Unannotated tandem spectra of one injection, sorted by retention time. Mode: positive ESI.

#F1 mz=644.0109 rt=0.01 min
strong (>30%): 644.0136
medium (5-30%): 196.9279 522.0074 602.0194
weak (<5%): 455.9976 517.9991 582.0109

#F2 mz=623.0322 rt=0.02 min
strong (>30%): 477.9881 540.0059 558.0172 623.0319
medium (5-30%): 289.9421 331.9536 351.9596 393.9697 413.9774 415.9726 455.9859 457.9843 475.9937 541.0086
weak (<5%): 290.9287 291.9374 353.9567 373.9641 395.9649 478.9895 559.0181

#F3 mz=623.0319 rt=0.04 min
strong (>30%): 477.9903 540.0062 558.0176 623.0316
medium (5-30%): 331.9532 351.9588 393.9713 413.9774 415.9730 455.9868 457.9846 475.9931 478.9856 541.0103
weak (<5%): 269.9356 289.9441 329.9584 353.9571 395.9657 559.0198

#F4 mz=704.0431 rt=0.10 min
strong (>30%): 602.0306 644.0112
medium (5-30%): 95.0156 582.0198 603.0361 622.0309 645.0064 685.9705

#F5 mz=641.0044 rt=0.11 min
strong (>30%): 540.0062 602.0264

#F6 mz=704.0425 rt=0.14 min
strong (>30%): 644.0145
medium (5-30%): 602.0131 622.0255 637.9755 645.0118 685.9898
weak (<5%): 168.0093 562.0358

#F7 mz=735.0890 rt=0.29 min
strong (>30%): 114.0671 622.0306
medium (5-30%): 115.0665 116.0699 540.0132 644.0069
weak (<5%): 235.0857 623.0165 713.9646

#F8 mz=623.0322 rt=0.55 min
strong (>30%): 477.9895 540.0068 623.0322
medium (5-30%): 289.9424 331.9539 351.9587 393.9704 413.9776 415.9738 455.9872 475.9938 541.0079 558.0153
weak (<5%): 291.9389 353.9538 373.9647 457.9810 478.9868 559.0190

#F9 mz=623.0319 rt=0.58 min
strong (>30%): 477.9891 540.0065 623.0322
medium (5-30%): 289.9439 331.9535 351.9608 393.9717 413.9761 415.9711 455.9870 475.9932 478.9878 541.0098 558.0161
weak (<5%): 287.9474 290.9272 291.9378 353.9559 395.9643 457.9807 559.0200

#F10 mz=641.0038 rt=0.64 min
strong (>30%): 602.0236
medium (5-30%): 310.9904 393.9708 542.0045 582.0150 590.9119 603.0325

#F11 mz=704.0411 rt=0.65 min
strong (>30%): 602.0274 644.0132
medium (5-30%): 518.0035 645.0090 685.9755
weak (<5%): 298.9409 360.0244 464.7874

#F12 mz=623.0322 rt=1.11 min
strong (>30%): 477.9886 540.0059 623.0323
medium (5-30%): 289.9435 331.9540 351.9624 393.9699 413.9780 415.9720 455.9885 457.9827 475.9951 541.0090 558.0157
weak (<5%): 287.9464 290.9272 329.9577 353.9569 373.9635 395.9635 478.9905 559.0192

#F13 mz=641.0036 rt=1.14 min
strong (>30%): 602.0190
medium (5-30%): 526.8159 603.0374 641.0050

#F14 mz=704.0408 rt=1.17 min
strong (>30%): 644.0095
medium (5-30%): 221.0475 413.9956 582.0063 583.0221 602.0206 622.0334 645.0074

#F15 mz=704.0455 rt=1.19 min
strong (>30%): 644.0098
medium (5-30%): 582.0061 602.0153 645.0173 665.9683
weak (<5%): 140.0042 455.9891

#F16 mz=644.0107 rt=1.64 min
strong (>30%): 644.0096
medium (5-30%): 125.9922 307.9866 362.8555 582.0204 602.0272

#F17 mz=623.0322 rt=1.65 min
strong (>30%): 477.9898 540.0065 558.0165 623.0328
medium (5-30%): 289.9425 331.9525 351.9602 393.9703 413.9765 415.9711 455.9877 457.9836 475.9952 541.0101
weak (<5%): 269.9370 287.9470 291.9375 329.9587 333.9520 353.9568 478.9920 559.0205

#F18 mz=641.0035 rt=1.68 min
strong (>30%): 602.0302
medium (5-30%): 456.0094 540.0153 562.0230 582.0209 603.0295

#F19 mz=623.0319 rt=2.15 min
strong (>30%): 477.9890 540.0059 558.0179 623.0327
medium (5-30%): 289.9443 331.9548 351.9604 393.9717 413.9767 415.9725 455.9889 457.9827 475.9950 541.0089
weak (<5%): 287.9474 291.9386 333.9506 353.9554 478.9901 559.0208

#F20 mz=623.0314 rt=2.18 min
strong (>30%): 477.9900 540.0065 558.0160 623.0321
medium (5-30%): 289.9447 331.9532 351.9590 393.9702 413.9760 415.9715 455.9882 457.9808 475.9949 541.0102
weak (<5%): 269.9372 395.9673

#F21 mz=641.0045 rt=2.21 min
strong (>30%): 602.0237
medium (5-30%): 332.9625 477.9875 540.0094 561.0264 603.0192

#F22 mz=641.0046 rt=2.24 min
strong (>30%): 602.0250
medium (5-30%): 538.0042 582.0061 603.0453 641.0110

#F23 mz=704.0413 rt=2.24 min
strong (>30%): 644.0088
medium (5-30%): 602.0323 645.0220
weak (<5%): 622.0499 685.9784

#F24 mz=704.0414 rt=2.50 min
strong (>30%): 644.0071
medium (5-30%): 602.0223 645.0186
weak (<5%): 520.0087 646.0179 677.9802

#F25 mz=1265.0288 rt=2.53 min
strong (>30%): 644.0132
medium (5-30%): 301.0680 645.0223 969.7304

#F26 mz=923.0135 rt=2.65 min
strong (>30%): 301.0732 923.0112
medium (5-30%): 302.0748
weak (<5%): 303.0698 644.0161

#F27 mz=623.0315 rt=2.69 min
strong (>30%): 477.9892 540.0057 558.0172 623.0319
medium (5-30%): 289.9438 331.9535 351.9597 393.9703 413.9766 415.9714 455.9864 475.9951 541.0099
weak (<5%): 353.9561 457.9822 478.9845

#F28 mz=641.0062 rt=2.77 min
strong (>30%): 602.0217 603.0298 641.0082
medium (5-30%): 519.1537 540.0209

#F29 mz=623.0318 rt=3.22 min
strong (>30%): 477.9903 540.0063 558.0186 623.0321
medium (5-30%): 289.9431 331.9538 351.9593 393.9700 413.9770 415.9729 455.9887 457.9825 475.9941 541.0087
weak (<5%): 269.9377 353.9575 395.9660 559.0199

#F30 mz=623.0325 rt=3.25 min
strong (>30%): 477.9902 540.0063 558.0172 623.0325
medium (5-30%): 289.9450 331.9524 351.9597 393.9704 413.9762 415.9729 455.9874 457.9826 475.9940 541.0087
weak (<5%): 290.9278 291.9400 333.9508 373.9652 559.0207

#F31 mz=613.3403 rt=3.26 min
strong (>30%): 613.3383
weak (<5%): 237.0227

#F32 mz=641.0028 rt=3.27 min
strong (>30%): 602.0245
medium (5-30%): 270.9746 434.7388 540.0123 603.0477 637.9638 641.0059

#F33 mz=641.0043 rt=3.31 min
strong (>30%): 602.0235
medium (5-30%): 476.9852 502.9332 603.0245 641.0083

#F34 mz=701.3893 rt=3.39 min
strong (>30%): 644.0106 701.3884
medium (5-30%): 102.0502 153.0057 510.2560 622.0402 645.0052

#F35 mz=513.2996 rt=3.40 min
strong (>30%): 370.2755 388.2833 495.2860 513.2981
medium (5-30%): 126.0249 208.0603 229.1565 288.1308 352.2540 371.2821 478.2657
weak (<5%): 117.0683 128.0609 157.0998 175.0398 177.1353 197.1316 209.1295 325.2463 353.2555 372.2857 496.2921

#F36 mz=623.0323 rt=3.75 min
strong (>30%): 477.9898 540.0060 623.0320
medium (5-30%): 289.9435 331.9540 351.9594 393.9720 413.9760 415.9736 455.9872 457.9811 475.9935 541.0098 558.0167
weak (<5%): 269.9388 287.9474 291.9402 329.9585 353.9580 373.9635 478.9886 559.0201

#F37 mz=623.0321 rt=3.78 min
strong (>30%): 477.9885 540.0057 558.0158 623.0314
medium (5-30%): 289.9433 331.9553 351.9602 353.9541 393.9695 413.9775 415.9712 455.9863 457.9850 475.9924 478.9896 541.0076
weak (<5%): 269.9353 287.9478 291.9395 373.9644 395.9673 559.0202

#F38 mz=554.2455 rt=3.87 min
strong (>30%): 536.2391 554.2453
medium (5-30%): 148.0013 500.2157 518.2212 537.2407
weak (<5%): 237.1299 255.2093 268.9811 304.0176 505.2522 519.2444 520.2207 534.1966 552.2205

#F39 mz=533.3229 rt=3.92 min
strong (>30%): 335.2370 460.2521
medium (5-30%): 126.0221 148.0035 183.1190 199.1487 208.0652 209.1321 211.1474 227.1428 253.1606 279.1744 317.2259 318.2300 336.2393 337.2474 353.2467 461.2575 478.2605 479.2657 500.2381 518.2545

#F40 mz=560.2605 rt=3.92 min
strong (>30%): 558.2460 560.2591
medium (5-30%): 516.1929
weak (<5%): 160.1149 173.0573 255.0229 297.2576 514.1686 552.2450 553.2380

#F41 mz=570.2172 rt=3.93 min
strong (>30%): 148.0044 184.0709 237.1564 516.1964 532.1777 533.1990 534.2048 535.1985 550.1866 552.2183 568.2106
medium (5-30%): 183.1147 236.1512 265.1926 293.1907 430.2563 491.3383 500.2818 514.1660 517.1852 518.1923 554.2583

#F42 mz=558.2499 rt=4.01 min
strong (>30%): 558.2473
weak (<5%): 126.0255 147.0880 175.1034 211.1419 226.8350 253.1990 254.1951 307.2382 402.1217 428.2151 502.2325 520.2237 532.1837 542.2006

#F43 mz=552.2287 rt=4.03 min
strong (>30%): 552.2304
medium (5-30%): 500.2494 534.2198
weak (<5%): 148.0168 184.0653 185.1370 211.1453

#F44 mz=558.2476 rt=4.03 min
strong (>30%): 558.2445
medium (5-30%): 125.0927 126.0219 128.0653 225.1673 250.1075 289.9568 502.2914 556.2274
weak (<5%): 108.0126 251.1769 335.2390 555.2957 556.3802

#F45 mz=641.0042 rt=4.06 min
strong (>30%): 526.2778 602.0286 603.0239
medium (5-30%): 292.1633 565.2003 582.0355 586.2125 638.2126 641.0037

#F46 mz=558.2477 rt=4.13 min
strong (>30%): 558.2458
medium (5-30%): 265.1967 367.3051 379.2992 502.2601 520.2820 537.2352
weak (<5%): 113.0949 459.3054 483.4729 538.2164

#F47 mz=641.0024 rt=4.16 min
strong (>30%): 602.0188
medium (5-30%): 211.0522 551.2003 552.2335 603.0223 622.0295

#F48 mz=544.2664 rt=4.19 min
strong (>30%): 337.2523 462.2675 516.1876 534.1945
medium (5-30%): 126.0231 148.0035 149.9995 159.1139 209.1341 227.1471 241.1945 319.2448 338.2583 395.2970 463.2735 500.2125 514.1802 517.1898 518.2047 535.2064 536.2419 544.2600

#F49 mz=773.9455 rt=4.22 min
strong (>30%): 462.2669 480.2776
medium (5-30%): 208.0643 337.2528 338.2551 463.2702 464.2705 481.2805 498.2888 499.2918 516.2991 517.3033
weak (<5%): 500.2873

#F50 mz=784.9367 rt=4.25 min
strong (>30%): 462.2667 516.3002 538.2811
medium (5-30%): 208.0643 337.2519 338.2558 413.2661 431.2744 463.2703 464.2682 480.2756 481.2829 498.2894 499.2914 502.2552 517.3012 520.2714 539.2819 540.2849
weak (<5%): 148.0034 503.2573 521.2728

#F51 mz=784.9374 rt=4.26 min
strong (>30%): 208.0650 462.2669 538.2791 539.2826
medium (5-30%): 148.0032 337.2545 338.2565 413.2691 463.2704 464.2733 480.2787 481.2857 498.2881 499.2900 502.2542 516.2995 517.3043 520.2692 521.2753 540.2852
weak (<5%): 431.2785 482.2766

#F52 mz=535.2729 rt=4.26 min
strong (>30%): 148.0042 208.0645 337.2519 395.2553 413.2661 431.2780 462.2674 463.2725 484.2497 500.2127 502.2582 520.2695
medium (5-30%): 126.0206 230.0460 338.2544 359.2351 464.2664 480.2753 481.2910 485.2559 503.2614 518.2253

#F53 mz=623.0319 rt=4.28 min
strong (>30%): 477.9898 540.0059 558.0166 623.0313
medium (5-30%): 289.9437 331.9532 351.9609 393.9712 413.9763 415.9731 455.9884 475.9937 541.0089
weak (<5%): 269.9368 287.9504 329.9576 333.9500 353.9568 457.9827 478.9874

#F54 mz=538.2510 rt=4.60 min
strong (>30%): 538.2502
medium (5-30%): 502.2269 503.2307 520.2370 521.2397
weak (<5%): 148.0043 159.1124 175.1087 175.1451 184.0726 213.1615 243.2055 245.1498 249.1635 264.1248 281.2265 282.2299 316.1492 378.2851 486.2617 516.2093 518.2086

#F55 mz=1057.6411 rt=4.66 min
strong (>30%): 504.3139 505.3177 522.3250
medium (5-30%): 379.2996 464.2836 506.3174 523.3275 540.3353 558.3458
weak (<5%): 500.3039 502.2992 541.3395 559.3478

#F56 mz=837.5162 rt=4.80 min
strong (>30%): 504.3146 522.3238
medium (5-30%): 379.2990 505.3170 506.3144 523.3268 524.3250 540.3342 541.3390 558.3452 580.3264 581.3355
weak (<5%): 562.3151

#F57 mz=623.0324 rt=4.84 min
strong (>30%): 477.9891 540.0064 558.0165 623.0320
medium (5-30%): 289.9424 331.9537 351.9588 393.9719 413.9763 415.9715 455.9880 457.9846 475.9936 541.0096
weak (<5%): 245.9359 269.9377 287.9475 329.9583 333.9499 353.9541 395.9664 559.0170

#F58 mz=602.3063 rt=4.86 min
strong (>30%): 602.3079
medium (5-30%): 369.2812 600.2914
weak (<5%): 215.1038 355.0352 522.3124 564.2583 596.3044 599.2744

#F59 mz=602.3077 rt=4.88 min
strong (>30%): 602.3101
medium (5-30%): 169.9917
weak (<5%): 133.0902 176.0607 239.0036 369.2738 558.0528 582.2781 592.2700 600.2841

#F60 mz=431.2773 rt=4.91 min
strong (>30%): 431.2764
weak (<5%): 183.1150 319.2555

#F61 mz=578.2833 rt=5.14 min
strong (>30%): 560.2679 561.2739 578.2828
medium (5-30%): 155.0807 365.3243 417.2672 542.2574 543.2109 543.2645 556.2213 558.2346 562.2964 563.2627 576.2637
weak (<5%): 175.1406 544.2755

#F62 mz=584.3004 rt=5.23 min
strong (>30%): 558.0161 581.3041 582.2985
medium (5-30%): 123.0409 174.9626 199.1552 365.3162 366.3233 401.2705 441.3606 546.2713 558.3021 560.2812 561.2722 563.2972 564.2830 565.2825 568.2999 580.2999 582.3602

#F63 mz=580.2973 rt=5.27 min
strong (>30%): 580.2980
medium (5-30%): 544.2802 562.2877
weak (<5%): 142.9394 148.0043 367.1895 528.3143 542.2615 542.3143 545.2712 563.2891 564.2996

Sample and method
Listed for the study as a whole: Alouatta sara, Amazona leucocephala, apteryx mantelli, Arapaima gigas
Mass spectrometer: maXis
Method: Kinetex Polar C18, qTOF maXis, positive mode
Extract: methanol, 6x diluted
Data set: FB-IIN-GNPS Bile acids animal extracts 88 pos
